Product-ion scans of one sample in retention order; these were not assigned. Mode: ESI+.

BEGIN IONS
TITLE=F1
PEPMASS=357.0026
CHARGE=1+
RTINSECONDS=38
118.0864 113
119.0899 63
239.1063 44
240.1096 71
283.0702 107
299.0443 999
END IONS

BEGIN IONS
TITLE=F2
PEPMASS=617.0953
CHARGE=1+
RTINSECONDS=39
140.0684 80
261.0883 220
277.0614 31
283.0703 999
284.0727 38
285.0669 67
299.0441 326
543.1494 36
END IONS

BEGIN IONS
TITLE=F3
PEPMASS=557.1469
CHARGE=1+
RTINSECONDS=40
63.0164 23
101.8822 26
102.9687 24
130.0504 38
136.0618 34
177.0331 88
179.0485 31
231.0449 83
235.0212 31
239.1054 175
250.0374 60
252.0539 55
261.0875 187
283.0704 999
409.4541 31
428.0807 38
552.3669 32
END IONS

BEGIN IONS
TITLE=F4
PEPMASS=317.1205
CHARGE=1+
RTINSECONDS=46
68.9882 55
80.9482 155
82.9452 88
91.8875 93
108.0000 59
164.9300 340
169.9856 136
200.9755 54
239.1062 999
243.1345 55
END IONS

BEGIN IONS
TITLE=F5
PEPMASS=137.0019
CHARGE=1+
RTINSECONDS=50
56.9654 25
67.9934 28
76.9987 161
79.0213 26
81.0701 25
86.0038 245
94.0401 23
95.0089 31
97.9947 104
107.0001 685
110.0356 26
116.0054 999
119.0358 24
120.0019 58
125.0103 60
END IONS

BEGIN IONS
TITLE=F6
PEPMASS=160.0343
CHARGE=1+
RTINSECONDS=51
60.0812 48
61.0113 20
63.9986 23
65.9943 23
79.0216 818
80.0210 214
80.0252 699
81.0173 999
82.0206 726
86.0039 50
97.9948 80
101.0598 71
107.0002 407
107.9981 65
108.9964 27
116.0055 585
117.0032 85
125.0113 26
END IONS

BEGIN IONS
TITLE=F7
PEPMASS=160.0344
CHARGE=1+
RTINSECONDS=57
60.0814 23
63.9983 22
65.9939 25
72.9374 27
76.9988 40
79.0215 781
80.0208 217
80.0249 716
81.0173 999
82.0206 771
86.0037 41
97.9946 102
101.0598 38
107.0001 652
107.9980 114
108.9951 26
113.9640 117
114.0912 21
116.0054 929
117.0029 114
125.0108 39
141.9589 29
END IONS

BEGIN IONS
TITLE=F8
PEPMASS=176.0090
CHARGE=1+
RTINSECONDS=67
56.9654 30
97.9947 76
107.0001 600
116.0055 999
125.0027 31
125.0108 39
134.9562 47
134.9789 61
137.0019 85
146.0073 90
150.9512 59
158.0032 22
END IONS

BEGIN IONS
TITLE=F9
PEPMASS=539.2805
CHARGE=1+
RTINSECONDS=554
64.9778 22
148.0041 999
149.0065 75
169.8632 21
187.9429 24
209.8752 23
227.7783 23
277.9556 20
320.2455 28
360.2379 48
378.2471 29
393.4100 28
394.1932 26
396.2617 112
414.2692 185
485.2519 90
503.2647 36
521.2739 69
END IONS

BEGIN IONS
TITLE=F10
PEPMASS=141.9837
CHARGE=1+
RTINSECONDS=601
56.9654 177
59.9308 107
67.9933 79
74.9757 61
76.9986 625
77.9965 418
79.0215 122
81.0174 83
86.0038 999
87.0017 633
89.0082 480
95.0088 150
96.0069 134
98.0135 838
100.0144 53
100.9570 232
101.0033 718
107.0182 106
109.0199 139
110.0176 140
118.9676 815
141.9838 65
END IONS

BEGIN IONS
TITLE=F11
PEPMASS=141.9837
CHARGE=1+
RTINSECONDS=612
56.9654 152
59.9308 118
67.9935 110
68.9915 64
76.9986 692
77.9965 426
79.0216 102
81.0175 73
86.0038 999
87.0017 706
89.0083 352
95.0089 181
96.0067 153
98.0136 704
100.0144 125
100.9570 256
101.0033 891
107.0177 87
109.0197 181
110.0176 133
118.9675 917
141.9834 95
END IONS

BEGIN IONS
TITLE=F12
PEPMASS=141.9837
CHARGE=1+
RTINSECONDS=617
56.9654 142
59.9308 105
67.9935 40
74.9757 52
76.9986 595
77.9965 397
79.0215 79
81.0174 66
86.0038 979
87.0017 574
89.0085 322
95.0091 154
96.0069 97
98.0136 536
100.0144 40
100.9570 226
101.0034 821
107.0185 56
109.0198 157
110.0173 139
118.9676 999
141.9837 63
END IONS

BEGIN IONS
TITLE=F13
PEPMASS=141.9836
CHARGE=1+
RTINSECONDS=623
56.9654 123
59.9308 122
67.9935 64
76.9986 388
77.9966 309
79.0214 89
83.0608 38
86.0039 788
87.0017 471
89.0083 230
95.0091 129
96.0067 122
98.0136 503
100.0144 48
100.9570 261
101.0034 578
107.0185 71
109.0198 133
110.0171 65
118.9676 999
125.0589 35
141.9833 73
END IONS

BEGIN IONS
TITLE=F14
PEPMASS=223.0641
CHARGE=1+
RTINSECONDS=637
54.0105 67
66.9631 77
96.9721 167
112.9669 326
140.9620 698
149.0233 202
158.9725 250
176.9813 162
199.9970 319
207.0321 167
209.0122 216
210.9579 85
223.0644 999
END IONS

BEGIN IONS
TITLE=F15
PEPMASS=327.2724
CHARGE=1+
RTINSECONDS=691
57.0705 22
69.0704 22
77.0057 459
81.0701 33
83.0859 37
90.9769 21
95.0161 999
95.0857 32
97.1013 30
109.0316 32
109.1015 28
118.0321 119
123.1166 20
309.2620 40
327.2722 391
END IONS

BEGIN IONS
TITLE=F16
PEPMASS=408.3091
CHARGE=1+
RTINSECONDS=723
81.0188 999
94.0265 328
95.0344 27
108.0423 87
122.0575 69
136.0735 97
137.0812 35
150.0893 143
164.1049 157
178.1204 142
192.1361 88
206.1521 127
220.1679 37
221.1754 290
236.1619 98
248.1618 77
250.1781 929
266.1729 256
406.2948 34
END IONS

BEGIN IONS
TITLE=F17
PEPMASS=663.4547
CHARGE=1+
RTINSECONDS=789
57.0705 489
88.0413 56
147.1159 65
157.1211 91
215.0443 71
215.9063 70
226.9525 84
232.9813 65
262.9089 57
314.6837 70
327.0788 587
383.1415 671
413.9089 75
438.8250 72
439.2026 894
461.2005 70
495.2675 999
530.7830 67
551.3293 571
572.5274 81
607.3898 199
END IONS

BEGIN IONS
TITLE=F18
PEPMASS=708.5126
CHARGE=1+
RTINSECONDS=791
55.0297 50
57.0705 240
64.9781 41
193.8604 25
200.9529 45
261.7186 32
274.1577 28
327.0793 168
383.1414 438
439.2040 634
495.2670 999
551.3301 400
607.3917 257
623.5535 32
663.4598 123
END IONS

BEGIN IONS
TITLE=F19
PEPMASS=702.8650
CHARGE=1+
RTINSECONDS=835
90.9768 541
158.9644 551
226.9519 999
294.9412 35
362.9263 102
END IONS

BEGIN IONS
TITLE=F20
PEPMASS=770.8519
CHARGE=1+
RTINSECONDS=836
90.9768 532
91.8875 24
158.9644 550
179.7809 21
226.9518 999
238.2186 21
294.9405 28
362.9249 92
430.9124 23
END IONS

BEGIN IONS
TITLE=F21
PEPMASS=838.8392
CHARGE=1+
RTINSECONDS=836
90.9768 414
158.9644 615
226.9518 999
226.9747 40
294.9398 36
362.9265 133
430.9148 90
641.9909 25
END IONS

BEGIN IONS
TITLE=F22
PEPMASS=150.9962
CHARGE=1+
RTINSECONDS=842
62.9905 71
68.9432 57
77.9991 365
78.0137 326
82.0142 34
87.0042 999
89.0085 148
96.0094 47
98.0138 437
100.0245 65
100.9570 40
110.0089 52
110.0201 197
112.9669 298
113.9639 719
116.9719 41
118.9675 149
119.0038 39
128.0194 137
131.9745 162
139.9881 54
141.9836 220
END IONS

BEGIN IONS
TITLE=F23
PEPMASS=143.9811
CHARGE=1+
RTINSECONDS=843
56.9654 145
61.0078 90
61.9283 34
70.0130 638
71.0109 55
79.0182 999
80.0161 83
82.0228 54
88.0233 197
89.0214 20
91.0280 163
100.0333 25
102.0340 36
102.9545 63
120.9651 258
143.9813 32
END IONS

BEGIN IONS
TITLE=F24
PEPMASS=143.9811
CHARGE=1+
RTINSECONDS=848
56.9653 126
61.0078 99
70.0130 717
71.0109 55
79.0182 999
80.0161 72
82.0227 79
88.0233 168
91.0280 144
102.0340 27
120.9650 48
END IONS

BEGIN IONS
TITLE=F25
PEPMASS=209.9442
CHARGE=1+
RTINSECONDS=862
61.0111 28
84.9599 61
86.9559 213
86.9643 85
117.9596 58
118.9611 47
127.9540 31
127.9723 55
127.9815 45
140.9962 45
143.0120 33
146.0018 39
153.8938 83
159.0068 682
168.9174 860
168.9912 894
171.9048 57
176.9805 28
186.9280 753
186.9654 189
187.0017 999
209.9443 71
END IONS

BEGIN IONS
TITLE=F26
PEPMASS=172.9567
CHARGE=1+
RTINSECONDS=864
80.9929 29
90.9034 70
99.0034 79
104.0088 57
113.9639 42
122.0194 586
130.9666 35
131.9301 153
131.9674 24
132.0038 522
145.0356 27
148.9775 24
149.9407 160
149.9808 32
150.0144 999
END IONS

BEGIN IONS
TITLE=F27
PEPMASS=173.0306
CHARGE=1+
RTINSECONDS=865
80.9930 23
90.9034 58
99.0034 76
104.0088 61
113.9639 49
122.0194 599
130.9667 36
131.9300 122
131.9670 29
132.0038 553
145.0357 23
148.9773 32
149.9407 117
149.9808 33
150.0144 999
173.0304 57
END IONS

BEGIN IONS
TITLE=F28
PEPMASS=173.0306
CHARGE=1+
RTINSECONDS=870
80.9930 25
89.9400 23
90.9034 52
99.0034 79
104.0086 53
113.9638 69
122.0194 588
130.9666 46
131.9300 108
131.9668 40
132.0038 519
148.9772 32
149.9407 98
149.9797 39
150.0144 999
173.0305 50
END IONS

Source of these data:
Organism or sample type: Mus musculus
Instrument: Q Exactive
Preparation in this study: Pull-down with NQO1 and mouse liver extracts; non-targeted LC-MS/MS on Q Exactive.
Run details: material: liver extract
Title: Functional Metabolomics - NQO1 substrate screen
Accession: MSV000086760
